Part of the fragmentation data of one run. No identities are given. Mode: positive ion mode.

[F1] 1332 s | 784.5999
86.0970 4
184.0733 100
236.1499 11
520.3658 5
766.5739 6
784.6053 38

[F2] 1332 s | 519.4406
81.0696 7
95.0854 4
111.0440 13
121.1010 4
125.0591 4
137.0595 100
147.1177 3
161.0954 5
175.1119 4
203.1795 5
231.1742 6
252.2688 6
264.2685 71
277.1796 91

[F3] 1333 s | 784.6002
86.0966 4
184.0733 100
236.1493 10
766.5701 5
784.6022 31

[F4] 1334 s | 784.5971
86.0965 4
184.0731 100
236.1490 12
274.2516 3
520.3632 5
766.5689 5
784.6049 33

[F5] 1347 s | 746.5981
104.1068 11
184.0731 100
744.6073 4
746.6001 23

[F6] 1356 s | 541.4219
252.2683 2
265.2711 26
521.5117 12
541.4213 100

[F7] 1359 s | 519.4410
81.0700 5
111.0438 8
137.0597 79
231.1752 8
264.2684 52
277.1794 100

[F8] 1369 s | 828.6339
104.1071 72
132.1020 21
184.0737 40
826.5960 4
828.6334 100

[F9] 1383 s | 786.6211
86.0965 3
125.0001 5
184.0736 100
236.1495 14
500.3933 6
766.5746 5
784.5894 9
786.6238 35

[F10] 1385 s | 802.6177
86.0961 4
104.1070 90
132.1019 29
184.0735 35
389.2694 2
800.6006 13
802.6171 100

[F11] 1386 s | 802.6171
86.0965 4
104.1068 95
132.1017 32
184.0732 42
800.5975 15
802.6163 100

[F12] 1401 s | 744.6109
86.0963 4
144.1016 4
184.0731 100
460.3994 42
744.6117 56

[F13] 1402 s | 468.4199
83.0854 12
97.1009 15
109.1013 3
468.4188 100

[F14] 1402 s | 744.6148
86.0964 4
144.1013 4
184.0731 100
460.3996 42
744.6115 51

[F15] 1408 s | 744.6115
86.0963 4
144.1017 4
184.0732 100
460.3999 67
744.6112 86

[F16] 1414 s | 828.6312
104.1068 99
132.1016 30
184.0732 32
826.5961 2
828.6325 100

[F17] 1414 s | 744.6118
86.0958 3
124.9994 3
184.0732 100
460.3997 46
744.6121 52

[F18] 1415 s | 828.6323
104.1068 95
132.1016 31
184.0731 38
826.5928 2
828.6320 100

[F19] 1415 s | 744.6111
86.0964 3
184.0730 100
460.3994 37
744.6109 43

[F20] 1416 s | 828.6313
104.1069 99
132.1019 31
184.0735 51
826.5903 3
828.6339 100

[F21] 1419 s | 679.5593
85.0283 22
101.0709 100
184.0738 6

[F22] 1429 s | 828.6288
104.1070 32
132.1020 9
184.0735 100
826.5956 5
828.6331 28

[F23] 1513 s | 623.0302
125.9917 19
289.9452 24
311.9490 14
331.9526 31
351.9594 28
373.9642 12
393.9705 65
413.9768 34
540.0071 100

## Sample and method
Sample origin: Orbicella faveolata
Acquired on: impact II
Preparation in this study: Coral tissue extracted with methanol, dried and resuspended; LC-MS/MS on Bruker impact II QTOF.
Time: Fall
Material: coral tissue extract
Setting: ECA
Health: healthy (SCTLD absent)
Treatment: epoxy
Dataset: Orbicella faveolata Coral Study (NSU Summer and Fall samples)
